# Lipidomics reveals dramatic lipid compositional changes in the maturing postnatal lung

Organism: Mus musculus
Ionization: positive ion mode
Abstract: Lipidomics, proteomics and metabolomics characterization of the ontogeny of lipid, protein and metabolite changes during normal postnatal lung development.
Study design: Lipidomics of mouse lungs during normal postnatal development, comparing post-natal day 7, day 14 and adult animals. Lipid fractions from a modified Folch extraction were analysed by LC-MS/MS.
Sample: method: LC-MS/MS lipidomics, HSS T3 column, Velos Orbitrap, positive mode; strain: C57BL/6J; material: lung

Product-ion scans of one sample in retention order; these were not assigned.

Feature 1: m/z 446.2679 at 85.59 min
- BIG PEAKS (>30%): 428.3866; 429.2824; 430.0724
- MID-SIZE PEAKS (5-30%): 247.1880; 290.2443; 372.2367; 387.2070; 388.3273; 404.3381; 411.4016
- SMALL PEAKS (<5%): 252.2137; 283.1857; 311.1638; 314.3383; 370.2965; 383.3527; 386.3115; 410.4094

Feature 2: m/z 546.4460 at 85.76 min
- BIG PEAKS (>30%): 447.3118; 528.3406; 529.3905
- MID-SIZE PEAKS (5-30%): 123.0550; 319.2574; 384.2099; 429.2472; 461.3150; 472.4113; 473.2851; 483.4112; 487.4890; 488.2872; 503.2322; 510.5068; 511.3893; 518.4596
- SMALL PEAKS (<5%): 311.1502

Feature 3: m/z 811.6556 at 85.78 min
- BIG PEAKS (>30%): 184.0210; 752.5703
- MID-SIZE PEAKS (5-30%): 538.5596; 618.0424; 628.5857; 751.5227; 753.5590; 754.4664; 793.6459
- SMALL PEAKS (<5%): 184.9806; 552.5117; 629.5190; 670.7854; 671.7817; 726.6328; 769.5940; 794.7661

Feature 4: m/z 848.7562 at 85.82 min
- BIG PEAKS (>30%): 551.5059; 575.4944
- MID-SIZE PEAKS (5-30%): 184.0080; 549.4354; 577.4897; 603.5118; 831.7076
- SMALL PEAKS (<5%): 185.0823; 547.5424; 550.4447; 574.5474; 576.5060; 707.6335; 789.4348; 790.5660; 830.5808

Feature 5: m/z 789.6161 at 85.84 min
- BIG PEAKS (>30%): 184.0173
- MID-SIZE PEAKS (5-30%): 184.9811; 649.5082; 729.5054; 731.5681; 747.5422; 771.7023; 772.6819
- SMALL PEAKS (<5%): 186.1355; 604.7080; 648.5876; 727.9906; 730.4901; 746.7830

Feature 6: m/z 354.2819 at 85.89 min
- BIG PEAKS (>30%): 103.0269; 175.0603; 337.1838
- MID-SIZE PEAKS (5-30%): 336.2272

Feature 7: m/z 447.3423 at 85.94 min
- BIG PEAKS (>30%): 141.0641; 142.0996; 289.1030; 290.0924; 308.2383
- MID-SIZE PEAKS (5-30%): 85.0625; 86.0749; 99.0521; 149.0159; 307.1304; 430.2512; 431.1969
- SMALL PEAKS (<5%): 150.0134; 287.7706; 385.4325; 388.3116; 413.3170; 432.1707

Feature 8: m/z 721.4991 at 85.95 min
- BIG PEAKS (>30%): 184.0186; 597.6115; 703.6752
- MID-SIZE PEAKS (5-30%): 185.1732; 475.3976; 485.2696; 493.6741; 497.3491; 523.5610; 530.6093; 537.5963; 551.4972; 575.5338; 623.9782; 637.0073; 647.4760; 661.5192; 662.3909

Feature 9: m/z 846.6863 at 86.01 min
- BIG PEAKS (>30%): 184.0111
- MID-SIZE PEAKS (5-30%): 547.5618; 549.5510; 573.4490; 575.5024; 601.5612; 828.7689; 829.7941
- SMALL PEAKS (<5%): 185.0921; 608.4937; 787.7671; 788.6274

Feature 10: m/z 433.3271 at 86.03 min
- BIG PEAKS (>30%): 98.9836; 149.0222
- MID-SIZE PEAKS (5-30%): 208.9513; 210.9482
- SMALL PEAKS (<5%): 212.9442; 433.3274

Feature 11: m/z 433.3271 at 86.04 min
- BIG PEAKS (>30%): 85.1020; 127.1580; 141.0861; 275.0546; 288.9975; 320.9391; 322.8848; 415.2491
- MID-SIZE PEAKS (5-30%): 99.1075; 148.9829; 208.9313; 210.9127; 293.1240; 307.2156; 318.9849; 321.9290; 373.2972; 416.2436

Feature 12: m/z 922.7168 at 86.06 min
- BIG PEAKS (>30%): 837.6549
- MID-SIZE PEAKS (5-30%): 575.6296; 577.4762; 601.5658; 623.5149; 625.4466; 649.6058; 686.4764; 739.6816; 863.5809; 904.7621; 905.7312
- SMALL PEAKS (<5%): 599.6200; 607.5029; 608.5719; 838.8336; 862.4235; 864.6643

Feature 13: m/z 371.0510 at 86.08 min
- BIG PEAKS (>30%): 195.1103; 259.1515; 328.9613; 353.2265; 355.0891
- MID-SIZE PEAKS (5-30%): 129.0844; 147.1324; 203.1284; 237.1574; 241.2169; 295.0684; 311.1723; 313.1539; 354.1942
- SMALL PEAKS (<5%): 268.3219; 269.1056; 314.2524; 329.9553

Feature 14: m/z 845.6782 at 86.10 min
- BIG PEAKS (>30%): 183.9767
- MID-SIZE PEAKS (5-30%): 185.0034; 548.5097; 785.8813; 786.7079; 827.7771; 828.7894
- SMALL PEAKS (<5%): 186.0263; 573.5641; 600.5551; 660.7604; 787.7518

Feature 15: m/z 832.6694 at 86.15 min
- BIG PEAKS (>30%): 184.0202; 773.5708
- MID-SIZE PEAKS (5-30%): 355.0972; 649.6107; 772.6466; 774.6364; 814.6635
- SMALL PEAKS (<5%): 185.0726; 281.0844; 356.0884; 478.3737; 576.3121; 691.7909; 815.7966

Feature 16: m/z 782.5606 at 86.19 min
- BIG PEAKS (>30%): 184.0153; 723.4756
- MID-SIZE PEAKS (5-30%): 509.4655; 599.5957; 641.5837; 724.5298
- SMALL PEAKS (<5%): 523.5254; 537.5052; 600.5938; 658.6522; 764.6307

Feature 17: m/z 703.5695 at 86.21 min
- BIG PEAKS (>30%): 183.9960
- MID-SIZE PEAKS (5-30%): 364.2383; 365.2747; 685.5596
- SMALL PEAKS (<5%): 339.3590; 340.3200; 390.3550; 391.3435; 573.4261; 643.4658; 644.4125; 647.4458; 686.5316

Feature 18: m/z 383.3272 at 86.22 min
- BIG PEAKS (>30%): 247.1758; 365.3526
- MID-SIZE PEAKS (5-30%): 163.2041; 175.1899; 189.1409; 251.1770; 253.2055; 283.0662; 295.2568; 309.1066; 321.3105; 323.2794; 325.2796; 327.1527; 337.3445; 341.3036; 347.2561; 366.3833

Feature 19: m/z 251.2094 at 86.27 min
- BIG PEAKS (>30%): 154.0629; 191.1602; 194.1455; 233.1465
- MID-SIZE PEAKS (5-30%): 123.0823; 124.1305; 138.0401; 139.0630; 151.1180; 153.1187; 175.1508; 179.0814; 180.1237; 192.1003; 193.0399; 208.1668; 215.1237; 234.1670

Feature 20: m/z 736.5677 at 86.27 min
- BIG PEAKS (>30%): 184.0719
- MID-SIZE PEAKS (5-30%): 185.0755; 186.0762
- SMALL PEAKS (<5%): 736.5592

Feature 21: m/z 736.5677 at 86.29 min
- BIG PEAKS (>30%): 184.0128; 185.0848
- MID-SIZE PEAKS (5-30%): 186.0412; 663.3927; 718.7034; 719.5327
- SMALL PEAKS (<5%): 497.3729; 549.4348; 552.4977; 612.5084; 660.4648; 677.5126; 678.4541; 701.6172

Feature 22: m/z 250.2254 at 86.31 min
- BIG PEAKS (>30%): 138.0997; 153.0487; 178.1388; 179.1408; 190.1495; 193.2158
- MID-SIZE PEAKS (5-30%): 140.1308; 192.1690; 208.1917; 232.1302; 233.1672
- SMALL PEAKS (<5%): 95.0922; 123.1355; 151.1454; 179.9618; 189.1565; 191.2285; 214.7961

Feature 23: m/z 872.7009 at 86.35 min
- BIG PEAKS (>30%): 184.0135; 855.8339
- MID-SIZE PEAKS (5-30%): 573.4986; 575.6030; 599.4905; 601.5535
- SMALL PEAKS (<5%): 504.4078; 577.7168; 608.5577; 837.7949; 855.1482

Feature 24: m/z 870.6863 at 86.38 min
- BIG PEAKS (>30%): 183.9769
- MID-SIZE PEAKS (5-30%): 573.6133; 599.5068; 811.6193; 852.9520; 853.7714
- SMALL PEAKS (<5%): 575.5426; 597.5074; 608.5110; 687.6819; 810.5861

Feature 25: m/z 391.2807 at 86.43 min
- BIG PEAKS (>30%): 113.0335; 148.9296; 279.0687
- MID-SIZE PEAKS (5-30%): 166.9503; 260.9508; 373.2311; 374.3196
- SMALL PEAKS (<5%): 331.2805; 333.2149; 349.1801

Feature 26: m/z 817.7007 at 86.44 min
- BIG PEAKS (>30%): 184.0107
- MID-SIZE PEAKS (5-30%): 184.9422; 799.7087
- SMALL PEAKS (<5%): 185.9627; 757.7225; 758.5903; 759.5428

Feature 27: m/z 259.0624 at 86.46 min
- BIG PEAKS (>30%): 201.1497; 216.1989; 217.1177; 223.1141; 241.1339
- MID-SIZE PEAKS (5-30%): 111.0915; 123.0787; 135.1575; 155.0055; 160.0900; 161.0747; 199.0648; 200.0592; 202.2100; 214.1682; 224.0444; 227.0886; 242.1212

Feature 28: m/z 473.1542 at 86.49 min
- BIG PEAKS (>30%): 195.0346; 237.0813
- MID-SIZE PEAKS (5-30%): 103.0748; 116.9672; 361.1532; 417.2159
- SMALL PEAKS (<5%): 123.0405; 134.9780; 167.1533; 209.0762; 255.1183; 267.1176; 325.1605; 341.1542

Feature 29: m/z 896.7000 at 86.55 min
- BIG PEAKS (>30%): 183.9856; 599.4844; 837.6194; 879.7150
- MID-SIZE PEAKS (5-30%): 551.5967; 575.5641; 597.5914; 601.4982; 623.5582; 713.6051; 811.6333; 836.5499; 838.7798; 878.8854
- SMALL PEAKS (<5%): 577.4872; 702.5901; 861.6987; 880.7086

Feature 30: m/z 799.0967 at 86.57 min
- BIG PEAKS (>30%): 183.9774; 739.5542; 740.5317; 755.4991
- MID-SIZE PEAKS (5-30%): 525.4717; 543.4813; 553.1521; 605.1274; 616.5210; 657.5745; 658.6703; 675.6003; 714.2926; 738.4006; 741.4808; 756.5690; 780.6804; 781.7463
